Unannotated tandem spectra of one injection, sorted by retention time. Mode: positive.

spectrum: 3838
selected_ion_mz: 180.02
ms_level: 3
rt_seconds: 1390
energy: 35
productMz: [136.906]
relInt: [100]

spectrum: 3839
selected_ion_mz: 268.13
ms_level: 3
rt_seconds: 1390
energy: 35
productMz: [212.064,252.147]
relInt: [100,7]

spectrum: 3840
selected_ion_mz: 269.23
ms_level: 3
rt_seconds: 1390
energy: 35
productMz: [212.117,213.100,253.213]
relInt: [29,100,8]

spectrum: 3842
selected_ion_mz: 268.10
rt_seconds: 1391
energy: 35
productMz: [135.986,152.024,249.984,258.657]
relInt: [100,2,3,1]

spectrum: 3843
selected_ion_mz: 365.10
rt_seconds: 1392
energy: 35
productMz: [183.052,184.069,185.077,190.775,203.064,232.116,235.244,238.183,245.193,264.191,265.277,275.321,281.086,287.022,290.956,293.143,299.078,301.086,305.188,306.041,316.984,319.023,329.074,335.047,336.254,343.254,345.205,347.042,348.055,352.308,357.171]
relInt: [2,3,9,1,76,1,2,4,6,1,3,13,1,4,3,2,6,3,69,2,3,2,13,2,3,2,1,100,10,2,2]

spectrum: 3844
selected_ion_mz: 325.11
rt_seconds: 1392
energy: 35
productMz: [212.116,268.144,269.166,271.054,289.098,307.178]
relInt: [3,100,33,1,2,2]

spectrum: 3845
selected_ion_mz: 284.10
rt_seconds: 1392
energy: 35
productMz: [121.128,134.984,136.022,137.033,152.013,163.080,177.223,185.982,191.220,226.184,229.150,235.967,238.006,239.002,247.261,249.117,252.739,265.164,266.212,267.061]
relInt: [1,3,2,1,100,2,1,1,1,1,1,1,3,2,2,36,5,26,37,20]

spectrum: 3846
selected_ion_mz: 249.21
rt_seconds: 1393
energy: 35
productMz: [74.987,100.990,116.835,119.090,130.955,132.991,148.917,173.073,174.901,176.151,179.073,193.101,201.171,203.004,204.044,207.162,213.032,220.804,231.074]
relInt: [1,6,4,1,31,1,58,63,10,1,1,5,2,3,1,1,1,4,100]

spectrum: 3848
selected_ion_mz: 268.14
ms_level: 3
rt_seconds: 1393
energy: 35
productMz: [149.207,183.166,212.146,223.992,252.178]
relInt: [2,3,100,3,4]

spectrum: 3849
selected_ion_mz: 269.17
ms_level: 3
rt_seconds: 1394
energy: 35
productMz: [120.144,212.167,213.133,253.193]
relInt: [1,37,100,4]

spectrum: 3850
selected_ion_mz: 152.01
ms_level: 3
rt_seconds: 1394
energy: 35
productMz: [95.938,110.146]
relInt: [38,100]

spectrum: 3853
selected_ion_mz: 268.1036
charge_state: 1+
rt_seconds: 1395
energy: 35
productMz: [135.934,164.079,240.162,250.145]
relInt: [100,1,1,3]

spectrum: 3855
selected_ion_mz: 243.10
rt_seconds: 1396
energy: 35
productMz: [98.935,101.058,120.920,123.989,127.103,151.114,159.127,171.078,181.106,184.111,186.903,200.944,201.952,203.913,207.035,215.017,225.017]
relInt: [8,3,8,3,66,5,6,4,7,5,13,2,13,7,11,7,100]

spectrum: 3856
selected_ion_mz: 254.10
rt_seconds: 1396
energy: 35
productMz: [94.976,120.044,122.123,130.972,134.004,135.847,137.923,146.039,147.867,150.052,154.067,157.866,160.035,162.125,162.944,164.093,165.121,167.175,172.082,173.918,176.061,188.048,189.154,190.148,193.874,194.874,200.025,206.188,207.139,208.028,218.166,219.119,226.032,230.957,236.052,237.116]
relInt: [6,5,20,4,18,4,18,52,6,21,3,8,26,52,6,100,4,6,72,38,62,77,4,19,15,5,63,63,3,13,49,9,10,9,88,11]

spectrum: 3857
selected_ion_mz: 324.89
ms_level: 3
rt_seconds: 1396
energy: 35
productMz: [144.973,162.919,253.662,270.737,289.016]
relInt: [51,43,10,26,100]

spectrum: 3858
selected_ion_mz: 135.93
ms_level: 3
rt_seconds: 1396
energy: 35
productMz: [136.275]
relInt: [100]

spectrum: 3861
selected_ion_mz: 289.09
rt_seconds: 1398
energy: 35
productMz: [140.988,142.029,153.172,171.048,176.197,189.080,189.942,216.111,224.994,227.269,243.080,245.115,248.018,252.863,257.210,259.216,260.979,271.099,279.879,281.221]
relInt: [2,1,2,10,1,100,2,4,1,2,2,1,4,5,4,2,3,55,6,1]

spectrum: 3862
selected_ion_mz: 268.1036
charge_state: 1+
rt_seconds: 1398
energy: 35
productMz: [136.004,250.078]
relInt: [100,2]

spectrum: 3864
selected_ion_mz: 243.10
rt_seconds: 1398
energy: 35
productMz: [116.966,121.980,126.966,140.996,141.978,158.075,179.206,180.948,183.106,195.141,196.963,198.911,201.011,201.991,207.069,209.982,215.137,224.962,225.962]
relInt: [13,5,71,8,2,2,7,5,19,1,7,7,3,18,8,2,3,100,8]

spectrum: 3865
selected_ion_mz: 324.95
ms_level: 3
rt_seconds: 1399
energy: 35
productMz: [127.093,144.777,162.742,253.041,288.520,289.223,307.016]
relInt: [14,20,100,26,27,10,21]

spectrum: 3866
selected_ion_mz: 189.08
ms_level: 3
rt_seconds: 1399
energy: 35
productMz: [147.131,170.905]
relInt: [18,100]

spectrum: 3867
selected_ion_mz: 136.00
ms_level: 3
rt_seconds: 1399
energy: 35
productMz: [119.106,130.195]
relInt: [100,73]

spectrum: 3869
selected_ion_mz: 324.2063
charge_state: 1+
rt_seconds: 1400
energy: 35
productMz: [212.163,268.124]
relInt: [3,100]

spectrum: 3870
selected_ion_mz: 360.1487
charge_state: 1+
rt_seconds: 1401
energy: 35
productMz: [162.826,180.968,288.909,324.350,325.075,332.219,342.223,343.045,348.204,350.702]
relInt: [4,3,4,20,100,1,20,8,2,1]

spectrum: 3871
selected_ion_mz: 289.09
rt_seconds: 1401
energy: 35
productMz: [106.845,189.154,191.139,208.139,224.910,247.864,253.032,257.169,271.110]
relInt: [2,100,4,7,6,7,12,15,72]

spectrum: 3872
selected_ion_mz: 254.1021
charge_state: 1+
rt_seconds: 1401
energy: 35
productMz: [122.037,133.985,135.962,137.906,146.029,147.878,150.029,160.107,161.999,164.012,165.996,167.971,170.098,172.101,174.078,174.893,176.090,188.157,190.066,191.951,194.025,195.889,198.020,200.193,206.046,208.188,209.176,210.250,218.051,219.048,223.997,225.192,232.846,236.039,237.108,244.867]
relInt: [12,11,14,20,31,21,17,8,54,100,8,5,3,62,24,4,39,48,29,5,7,4,3,49,37,4,2,2,45,3,8,4,4,68,13,10]

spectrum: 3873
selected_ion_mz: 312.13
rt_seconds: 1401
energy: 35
productMz: [180.082,192.114,215.115,223.051,238.982,249.049,258.323,266.971,270.972,294.238]
relInt: [100,1,2,2,4,9,1,1,5,3]

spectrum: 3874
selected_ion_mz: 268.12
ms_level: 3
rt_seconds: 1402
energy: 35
productMz: [184.001,212.042,252.152]
relInt: [1,100,8]

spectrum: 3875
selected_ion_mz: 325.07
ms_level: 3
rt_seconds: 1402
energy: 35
productMz: [126.812,144.943,162.888,222.948,258.618,271.020,288.820]
relInt: [24,65,78,10,23,64,100]

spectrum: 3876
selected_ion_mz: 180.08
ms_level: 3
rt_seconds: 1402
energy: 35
productMz: [156.729]
relInt: [100]

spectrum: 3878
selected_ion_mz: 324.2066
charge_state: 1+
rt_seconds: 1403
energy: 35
productMz: [212.040,268.128,306.246]
relInt: [2,100,2]

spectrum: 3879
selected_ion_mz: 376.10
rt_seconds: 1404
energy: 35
productMz: [135.987,149.888,214.044,241.086,244.213,286.337,313.069,330.109,344.065,348.346,349.046,357.352,358.291,362.773,366.273,369.157]
relInt: [100,1,4,5,1,1,1,4,1,2,2,11,15,1,4,3]

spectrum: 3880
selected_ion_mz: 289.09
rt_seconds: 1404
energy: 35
productMz: [86.957,155.893,165.806,171.093,187.055,189.071,195.015,196.818,199.084,219.078,224.961,226.970,234.950,241.103,243.054,244.047,247.895,253.081,255.990,259.084,261.070,267.123,270.089,271.191,272.097,274.290,280.106]
relInt: [2,3,1,6,2,100,2,1,1,1,3,2,1,2,3,7,5,4,2,2,2,2,7,62,6,2,4]

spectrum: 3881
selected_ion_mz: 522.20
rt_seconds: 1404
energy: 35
productMz: [241.108,269.114,280.184,313.197,322.713,324.656,325.271,342.041,342.861,360.414,374.677,375.893,379.072,381.413,382.075,390.236,423.891,432.182,437.255,438.026,450.237,466.708,485.429,486.201,486.903,493.849,495.589,496.697,504.099,504.837,510.826,511.713,512.415]
relInt: [8,5,9,2,7,64,25,2,27,7,9,6,3,6,5,4,11,18,2,10,3,3,12,25,100,7,4,8,89,22,3,22,19]

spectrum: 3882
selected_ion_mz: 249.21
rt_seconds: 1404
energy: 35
productMz: [108.916,129.007,131.009,132.875,148.998,150.129,157.105,158.848,166.963,172.900,174.932,176.107,191.069,191.996,202.977,207.219,215.258,221.247,225.025,230.936,232.203]
relInt: [1,2,6,2,28,3,2,3,1,100,6,2,3,1,4,2,2,3,2,50,1]

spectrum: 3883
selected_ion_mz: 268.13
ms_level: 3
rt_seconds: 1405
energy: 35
productMz: [184.003,212.062,252.137]
relInt: [1,100,7]

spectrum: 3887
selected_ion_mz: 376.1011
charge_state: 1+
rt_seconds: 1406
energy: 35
productMz: [126.935,136.026,194.984,214.137,241.052,276.801,303.081,329.991,358.157,364.347,366.753]
relInt: [1,100,2,8,6,2,3,4,22,4,2]

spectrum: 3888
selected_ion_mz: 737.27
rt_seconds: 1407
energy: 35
productMz: [349.202,394.982,425.239,469.196,494.784,533.314,637.426,639.050,647.435,701.085,725.766]
relInt: [12,17,10,23,17,14,10,12,14,44,100]

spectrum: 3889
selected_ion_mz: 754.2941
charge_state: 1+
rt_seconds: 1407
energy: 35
productMz: [271.168,366.866,394.915,574.074,673.164,681.818,710.489,713.033,719.083,735.964,737.046]
relInt: [32,25,19,32,66,17,35,100,61,78,86]

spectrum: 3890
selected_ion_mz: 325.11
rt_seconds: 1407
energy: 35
productMz: [212.049,264.880,268.151,269.252,270.806,288.874,307.196,309.191]
relInt: [2,1,100,49,2,6,4,1]

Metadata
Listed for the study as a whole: food metagenome, blank sample
Mass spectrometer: LTQ-FT (Thermo Fisher Scientific)
Sample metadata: organism: food metagenome; food: Bread
Study: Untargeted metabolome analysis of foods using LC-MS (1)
